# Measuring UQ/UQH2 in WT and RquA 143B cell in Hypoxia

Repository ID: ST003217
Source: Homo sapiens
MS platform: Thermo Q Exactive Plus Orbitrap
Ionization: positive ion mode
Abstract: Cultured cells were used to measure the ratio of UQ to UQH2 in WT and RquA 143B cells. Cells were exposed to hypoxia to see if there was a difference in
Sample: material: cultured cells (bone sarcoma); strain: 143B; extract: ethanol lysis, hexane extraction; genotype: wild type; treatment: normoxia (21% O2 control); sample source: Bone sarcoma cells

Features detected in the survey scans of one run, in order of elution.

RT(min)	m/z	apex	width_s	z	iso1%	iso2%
3.73	798.618	1.5e5	11	-	-	-
3.73	804.565	6.2e4	4	-	-	-
3.73	826.592	6.0e4	2	-	-	-
3.73	876.556	5.1e4	3	-	-	-
3.73	861.511	4.7e4	8	-	-	-
3.73	802.573	4.5e4	4	-	-	-
3.73	760.809	8.1e4	2	-	-	-
3.73	765.614	7.2e4	1	-	-	-
3.74	818.612	9.4e4	3	-	-	-
3.74	831.569	5.0e4	8	-	-	-
3.74	760.216	4.9e4	3	-	-	-
3.74	826.616	5.6e4	1	-	-	-
3.75	887.557	5.5e4	2	-	-	-
3.75	791.627	1.6e5	3	-	-	-
3.75	786.902	7.0e4	1	-	-	-
3.75	803.479	5.8e4	1	-	-	-
3.75	678.534	4.6e4	3	-	-	-
3.75	732.826	4.3e4	4	-	-	-
3.75	761.875	5.1e4	4	-	-	-
3.76	743.056	4.4e4	2	-	-	-
3.76	664.449	7.6e4	1	-	-	-
3.76	650.473	1.1e5	25	-	-	-
3.76	772.061	5.8e4	1	-	-	-
3.77	723.556	1.3e5	6	-	-	-
3.77	765.616	8.3e4	1	-	-	-
3.77	752.052	5.0e4	3	-	-	-
3.78	803.502	6.6e4	3	-	-	-
3.78	802.574	5.8e4	2	-	-	-
3.78	741.545	1.0e5	11	-	-	-
3.78	713.499	5.7e4	8	-	-	-
3.78	827.694	5.4e4	5	-	-	-
3.78	724.534	7.0e4	15	-	-	-
3.78	703.902	4.6e4	5	-	-	-
3.78	760.875	1.2e5	1	-	-	-
3.78	835.649	1.2e5	4	-	-	-
3.78	804.564	7.3e4	4	-	-	-
3.78	887.551	5.3e4	4	-	-	-
3.78	684.566	7.5e4	7	1	46	-
3.78	786.367	7.4e4	1	-	-	-
3.78	676.494	5.9e4	5	-	-	-
3.78	703.246	5.0e4	2	-	-	-
3.78	840.573	4.9e4	6	-	-	-
3.78	774.048	4.4e4	5	-	-	-
3.78	817.713	4.3e4	1	-	-	-
3.79	765.599	6.9e4	4	-	-	-
3.79	876.560	4.5e4	4	-	-	-
3.79	765.617	7.2e4	1	-	-	-
3.79	772.066	6.1e4	3	-	-	-
3.80	727.559	1.1e5	17	-	-	-
3.80	712.494	1.1e5	10	-	-	-
3.80	805.554	5.8e4	3	-	-	-
3.80	664.453	1.1e5	3	-	-	-
3.80	858.603	6.1e4	8	-	-	-
3.80	680.483	5.7e4	2	1	54	-
3.80	760.874	1.1e5	1	-	-	-
3.80	826.606	6.0e4	3	-	-	-
3.81	842.597	5.7e4	7	1	45	-
3.81	798.621	1.7e5	4	-	-	-
3.81	816.712	1.7e5	2	-	-	-
3.81	738.538	5.4e4	8	-	-	-
3.81	767.569	1.6e5	45	-	-	-
3.81	714.535	5.1e4	5	-	-	-
3.81	732.827	4.4e4	3	-	-	-
3.82	830.570	8.7e4	10	-	-	-
3.82	723.577	6.9e4	1	-	-	-
3.82	761.360	5.5e4	2	-	-	-
3.82	798.646	1.9e5	1	-	-	-
3.82	781.562	1.5e5	12	-	-	-
3.82	605.548	7.5e4	11	-	-	-
3.82	802.583	5.5e4	2	-	-	-
3.82	827.702	5.3e4	3	-	-	-
3.82	731.044	4.6e4	5	-	-	-
3.82	757.558	1.9e5	30	-	-	-
3.82	835.645	1.1e5	1	-	-	-
3.82	786.298	9.9e4	1	-	-	-
3.82	740.555	1.5e5	13	-	-	-
3.83	604.610	6.0e4	3	-	-	-
3.83	765.615	7.9e4	1	-	-	-
3.84	760.809	9.1e4	1	-	-	-
3.85	717.562	7.0e4	11	-	-	-
3.85	849.653	4.5e4	2	-	-	-
3.85	760.874	1.2e5	2	-	-	-
3.85	786.367	9.7e4	1	-	-	-
3.85	802.689	4.9e4	0	-	-	-
3.85	664.460	9.4e4	3	-	-	-
3.85	765.617	8.7e4	1	-	-	-
3.85	764.066	4.3e4	2	-	-	-
3.86	611.595	1.1e5	2	-	-	-
3.86	819.608	8.6e4	23	-	-	-
3.86	723.595	7.0e4	13	-	-	-
3.86	703.320	1.5e5	19	-	-	-
3.86	634.477	1.4e5	19	-	-	-
3.86	732.285	7.3e4	19	-	-	-
3.86	827.695	6.5e4	5	-	-	-
3.86	848.646	6.4e4	6	-	-	-
3.86	760.051	4.4e4	3	-	-	-
3.86	765.619	9.5e4	1	-	-	-
3.86	802.693	5.6e4	2	-	-	-
3.87	863.641	1.2e5	5	-	-	-
3.87	703.779	1.2e5	18	-	-	-
3.87	608.467	6.7e4	20	-	-	-
3.87	606.551	5.9e4	15	-	-	-
3.87	694.566	6.0e4	6	-	-	-
3.87	801.673	1.2e5	11	-	-	-
3.87	786.368	1.1e5	8	-	-	-
3.87	604.607	7.5e4	2	-	-	-
3.87	703.371	1.2e5	21	-	-	-
3.87	760.217	6.6e4	10	-	-	-
3.87	625.518	5.5e4	14	-	-	-
3.87	703.247	5.1e4	2	-	-	-
3.87	633.635	4.5e4	2	-	-	-
3.88	807.574	1.2e5	13	-	-	-
3.88	703.901	4.8e4	2	-	-	-
3.88	703.830	1.5e5	24	-	-	-
3.88	760.875	1.4e5	1	1	55	-
3.88	651.476	4.7e4	11	-	-	-
3.88	786.298	1.1e5	10	-	-	-
3.88	825.602	6.5e4	8	-	-	-
3.88	635.484	5.9e4	5	-	-	-
3.88	689.476	4.5e4	6	-	-	-
3.89	689.559	9.3e4	7	-	-	-
3.89	608.576	6.8e4	4	-	-	-
3.89	816.689	1.6e5	1	-	-	-
3.89	604.617	9.9e4	1	-	-	-
3.89	802.583	5.5e4	2	-	-	-
3.89	615.624	1.5e5	2	-	-	-
3.89	751.567	1.4e5	23	-	-	-
3.89	611.601	1.2e5	2	-	-	-
3.90	788.311	7.6e4	1	-	-	-
3.90	848.664	7.4e4	1	-	-	-
3.90	647.457	1.2e5	1	1	53	-
3.91	680.482	9.8e4	2	1	62	-
3.91	682.564	7.0e4	1	-	-	-
3.91	604.606	6.1e4	1	-	-	-
3.91	727.559	5.0e4	3	-	-	-
3.92	801.671	1.0e5	1	-	-	-
3.92	676.486	1.9e5	16	-	-	-
3.92	789.505	5.9e4	1	-	-	-
3.93	740.542	6.4e4	1	-	-	-
3.93	847.644	5.9e4	11	-	-	-
3.93	756.568	2.0e5	13	-	-	-
3.93	737.583	1.2e5	57	-	-	-
3.93	761.301	8.2e4	20	-	-	-
3.94	793.595	1.2e5	1	-	-	-
3.94	717.567	7.8e4	2	-	-	-
3.94	827.692	6.9e4	4	-	-	-
3.94	760.875	1.3e5	4	-	-	-
3.94	801.692	1.3e5	1	-	-	-
3.94	740.536	8.1e4	1	-	-	-
3.94	787.302	5.5e4	2	-	-	-
3.94	678.533	5.1e4	0	-	-	-
3.94	788.311	8.1e4	2	-	-	-
3.94	761.361	6.2e4	4	-	-	-
3.94	858.606	4.4e4	4	-	-	-
3.94	682.566	9.5e4	5	1	43	-
3.94	677.483	8.2e4	2	-	-	-
3.94	788.498	6.3e4	2	-	-	-
3.94	849.661	5.9e4	2	-	-	-
3.95	606.553	5.6e4	2	-	-	-
3.96	799.663	1.1e5	2	-	-	-
3.96	787.489	6.4e4	7	-	-	-
3.97	765.615	1.0e5	9	-	-	-
3.97	616.624	6.4e4	3	-	-	-
3.97	677.484	7.9e4	1	-	-	-
3.97	801.689	1.2e5	2	-	-	-
3.97	826.610	9.9e4	9	-	-	-
3.97	724.533	5.8e4	2	-	-	-
3.98	626.605	9.5e4	3	-	-	-
3.98	605.620	5.5e4	2	-	-	-
3.98	624.576	4.5e4	4	-	-	-
3.98	802.584	4.9e4	1	-	-	-
3.98	678.527	5.4e4	1	-	-	-
3.98	606.554	5.3e4	1	-	-	-
3.98	731.579	1.3e5	33	-	-	-
3.98	781.580	1.2e5	5	-	-	-
3.99	819.604	7.7e4	1	-	-	-
3.99	817.701	4.8e4	1	-	-	-
3.99	839.639	1.7e5	20	-	-	-
3.99	818.606	1.3e5	24	-	-	-
3.99	848.657	1.2e5	13	-	-	-
3.99	840.658	4.8e4	1	-	-	-
3.99	606.546	4.8e4	1	-	-	-
3.99	601.522	4.5e4	7	-	-	-
3.99	825.616	7.4e4	11	-	-	-
3.99	741.536	6.0e4	4	-	-	-
3.99	760.872	1.3e5	14	-	-	-
3.99	801.668	1.3e5	2	-	-	-
3.99	761.359	5.3e4	3	-	-	-
4.00	807.584	8.4e4	1	-	-	-
4.00	827.691	5.5e4	5	-	-	-
4.00	765.623	7.3e4	1	-	-	-
4.00	849.655	6.7e4	4	-	-	-
4.01	826.609	9.6e4	1	-	-	-
4.01	882.610	8.1e4	2	-	-	-
4.01	760.819	7.4e4	8	-	-	-
4.01	726.553	6.8e4	1	-	-	-
4.02	799.648	1.3e5	9	-	-	-
4.02	817.620	4.8e4	1	-	-	-
4.02	781.587	1.2e5	11	-	-	-
4.02	801.670	9.7e4	1	-	-	-
4.02	717.568	8.8e4	11	-	-	-
4.02	757.568	7.8e4	8	-	-	-
4.02	846.632	1.1e5	7	-	-	-
4.02	629.625	8.8e4	1	-	-	-
4.02	889.696	6.7e4	4	-	-	-
4.02	863.640	1.6e5	9	-	-	-
4.03	606.620	6.2e4	1	-	-	-
4.03	840.651	4.5e4	2	-	-	-
4.03	826.610	8.6e4	2	-	-	-
4.03	677.495	7.9e4	26	-	-	-
4.03	847.650	5.8e4	1	-	-	-
4.03	801.653	8.9e4	1	-	-	-
4.04	716.560	1.7e5	26	-	-	-
4.04	835.603	1.5e5	14	-	-	-
4.04	703.320	5.9e4	1	-	-	-
4.04	726.547	5.4e4	4	-	-	-
4.04	863.659	1.7e5	2	-	-	-
4.04	807.583	8.8e4	1	-	-	-
4.04	889.702	8.3e4	1	-	-	-
4.04	642.655	7.1e4	6	-	-	-
4.04	824.629	1.8e5	18	-	-	-
4.04	786.297	8.4e4	1	-	-	-
4.04	732.829	4.8e4	11	-	-	-
4.04	817.629	4.6e4	1	-	-	-
4.05	696.494	6.8e4	4	-	-	-
4.05	890.679	5.9e4	7	-	-	-
4.05	850.638	7.6e4	9	-	-	-
4.05	846.631	1.0e5	3	-	-	-
4.05	765.623	5.4e4	1	-	-	-
4.05	655.568	4.9e4	4	-	-	-
4.05	889.690	5.6e4	1	-	-	-
4.06	865.650	1.2e5	19	-	-	-
4.06	807.571	9.4e4	2	-	-	-
4.06	847.642	5.5e4	6	-	-	-
4.06	793.590	1.4e5	27	-	-	-
4.06	786.902	6.5e4	5	-	-	-
4.06	726.560	6.1e4	2	-	-	-
4.06	714.507	1.6e5	8	-	-	-
4.06	724.529	4.5e4	8	-	-	-
4.06	678.491	5.6e4	1	-	-	-
4.06	817.619	4.3e4	1	-	-	-
4.07	807.580	7.2e4	1	-	-	-
4.07	602.603	9.7e4	1	-	-	-
4.07	606.552	9.4e4	4	-	-	-
4.07	642.664	8.9e4	1	-	-	-
4.07	609.581	8.6e4	14	-	-	-
4.07	757.558	6.8e4	2	-	-	-
4.07	851.635	4.8e4	4	-	-	-
4.07	715.512	7.2e4	7	-	-	-
4.07	741.527	4.3e4	3	-	-	-
4.08	624.580	7.3e4	1	-	-	-
4.08	725.544	5.8e4	1	-	-	-
4.08	608.576	1.9e5	15	-	-	-
4.08	805.593	9.4e4	10	-	-	-
4.08	845.674	6.9e4	5	-	-	-
4.09	648.493	6.6e4	2	1	54	-
4.09	825.621	6.0e4	2	-	-	-
4.09	846.626	9.4e4	2	-	-	-
4.09	627.615	7.4e4	0	-	-	-
4.10	801.615	6.2e4	3	-	-	-
4.10	819.600	5.5e4	4	-	-	-
4.10	701.567	4.7e4	2	-	-	-
4.10	741.536	4.3e4	2	-	-	-
4.10	804.587	1.8e5	9	-	-	-
4.10	868.633	9.0e4	2	1	46	-
4.10	627.620	8.7e4	1	-	-	-
4.10	934.642	8.6e4	3	1	72	-
4.11	631.365	6.2e4	1	1	37	-
4.11	764.516	1.9e5	5	-	-	-
4.11	631.374	5.4e4	1	-	-	-
4.11	726.546	4.4e4	3	-	-	-
4.11	760.356	4.7e4	4	-	-	-
4.12	799.634	5.5e4	2	-	-	-
4.12	629.616	1.4e5	7	-	-	-
4.12	606.616	1.1e5	5	-	-	-
4.12	889.702	9.0e4	6	-	-	-
4.12	826.577	7.9e4	1	1	36	-
4.12	845.677	6.5e4	4	-	-	-
4.12	891.706	6.0e4	9	1	51	-
4.12	871.686	4.6e4	6	-	-	-
4.12	678.495	4.4e4	3	-	-	-
4.12	624.580	6.3e4	3	1	55	-
4.12	847.657	4.6e4	2	-	-	-
4.13	863.679	1.5e5	7	-	-	-
4.13	676.484	5.0e4	1	-	-	-
4.13	723.491	4.6e4	2	-	-	-
4.13	617.633	4.5e4	1	-	-	-
4.14	816.643	8.3e4	1	-	-	-
4.14	968.657	6.7e4	2	1	66	-
4.14	826.564	6.5e4	2	-	-	-
4.14	899.600	5.0e4	2	1	59	-
4.14	751.578	4.8e4	1	-	-	-
4.14	644.638	6.1e4	2	-	-	-
4.14	882.626	4.7e4	1	1	60	-
4.14	846.632	5.6e4	3	-	-	-
4.14	710.595	1.3e5	2	1	48	-
4.14	948.636	6.9e4	1	1	64	-
4.14	602.470	6.2e4	1	-	-	-
4.14	643.456	4.8e4	1	-	-	-
4.15	750.579	1.1e5	3	-	-	-
4.16	776.586	9.2e4	6	-	-	-
4.16	894.651	1.7e5	3	1	57	20
4.16	922.633	4.5e4	2	-	-	-
4.16	765.513	1.2e5	7	-	-	-
4.16	944.698	9.5e4	2	1	59	-
4.16	618.619	1.7e5	19	-	-	-
4.16	629.624	1.4e5	1	-	-	-
4.16	602.597	1.4e5	13	1	26	-
4.17	646.623	5.7e4	6	1	42	-
4.17	972.718	4.8e4	1	-	-	-
4.17	807.579	4.4e4	2	-	-	-
4.17	656.637	5.1e4	5	-	-	-
4.17	801.599	4.9e4	3	-	-	-
4.17	641.642	4.5e4	6	-	-	-
4.17	788.903	1.5e5	5	1	57	-
4.17	606.630	1.3e5	8	1	33	-
4.17	664.453	1.3e5	19	-	-	-
4.17	824.612	7.3e4	2	-	-	-
4.17	619.620	6.7e4	13	-	-	-
4.17	613.408	6.5e4	2	-	-	-
4.17	624.582	6.2e4	2	-	-	-
4.17	617.624	5.9e4	10	-	-	-
4.17	614.403	4.8e4	1	-	-	-
4.17	678.557	1.9e5	1	1	46	-
4.17	920.665	6.1e4	2	1	58	-
4.17	624.591	5.5e4	2	1	56	-
4.18	642.665	6.9e4	19	1	50	-
4.18	972.730	5.7e4	2	-	-	-
4.18	952.706	5.2e4	2	-	-	-
4.18	683.497	4.4e4	1	-	-	-
4.19	616.628	1.9e5	24	-	-	-
4.19	788.884	1.5e5	5	1	61	-
4.19	728.547	5.9e4	2	-	-	-
4.19	931.574	5.3e4	2	1	64	-
4.19	701.403	4.9e4	2	1	39	-
4.19	825.550	4.7e4	1	-	-	-
4.20	966.628	4.7e4	1	-	-	-
4.20	631.367	8.5e4	2	1	48	-
4.20	661.509	6.1e4	1	1	34	-
4.20	884.558	4.3e4	1	1	74	-
4.21	813.669	1.6e5	4	-	-	-
4.21	644.631	7.8e4	8	-	-	-
4.21	750.569	6.2e4	5	1	71	-
4.21	824.560	5.8e4	3	-	-	-
4.21	957.584	1.4e5	2	-	-	-
4.21	798.545	1.2e5	1	1	39	-
4.21	603.965	7.0e4	8	-	-	-
4.21	856.521	6.3e4	3	1	61	-
4.21	730.586	5.8e4	3	-	-	-
4.22	648.480	4.7e4	5	2	64	-
4.22	660.419	1.6e5	2	1	33	-
4.22	962.674	1.4e5	2	1	52	23
4.22	637.359	5.3e4	1	-	-	-
4.22	950.634	9.3e4	1	1	61	-
4.22	749.428	5.2e4	1	1	56	-
4.22	709.560	4.6e4	1	-	-	-
4.23	967.626	8.3e4	2	-	-	-
4.23	825.540	4.7e4	2	1	84	-
4.23	968.617	4.4e4	2	-	-	-
4.23	632.985	9.4e4	8	-	-	-
4.23	680.478	8.1e4	8	-	-	-
4.23	605.468	6.2e4	2	-	-	-
4.23	697.519	5.9e4	2	1	58	-
4.23	932.621	6.9e4	2	1	57	-
4.23	741.487	2.0e5	1	1	31	-
4.23	702.554	4.5e4	2	-	-	-
4.24	722.581	1.5e5	2	-	-	-
4.24	917.592	1.2e5	3	1	57	24
4.25	623.384	7.1e4	1	1	45	-
4.25	629.478	5.4e4	2	-	-	-
4.25	624.600	4.6e4	2	1	50	-
4.25	627.624	7.9e4	4	-	-	-
4.26	662.510	6.4e4	5	-	-	-
4.26	730.569	4.5e4	1	-	-	-
4.27	922.674	1.4e5	2	1	62	-
4.27	943.606	9.6e4	2	1	47	20
4.27	929.640	8.4e4	2	1	36	-
4.27	723.537	8.0e4	2	1	44	-
4.27	727.422	7.4e4	1	-	-	-
4.27	677.472	1.1e5	1	-	-	-
4.27	638.628	9.1e4	20	-	-	-
4.27	805.596	7.3e4	1	-	-	-
4.27	757.558	6.2e4	10	-	-	-
4.27	650.537	5.8e4	1	-	-	-
4.27	615.497	5.1e4	2	1	52	-
4.27	620.511	4.5e4	1	-	-	-
4.27	704.255	4.5e4	1	-	-	-
4.27	603.459	8.8e4	3	-	-	-
4.27	674.536	6.6e4	2	1	60	-
4.27	699.452	5.7e4	1	-	-	-
4.27	793.510	1.7e5	1	-	-	-
4.27	788.897	1.4e5	1	-	-	-
4.27	722.598	1.4e5	2	-	-	-
4.27	835.620	1.1e5	2	-	-	-
4.27	776.595	7.8e4	3	-	-	-
4.27	874.795	5.8e4	4	-	-	-
4.27	643.527	5.6e4	2	-	-	-
4.27	890.692	5.2e4	4	-	-	-
4.27	623.466	4.9e4	1	-	-	-
4.27	624.584	4.7e4	1	-	-	-
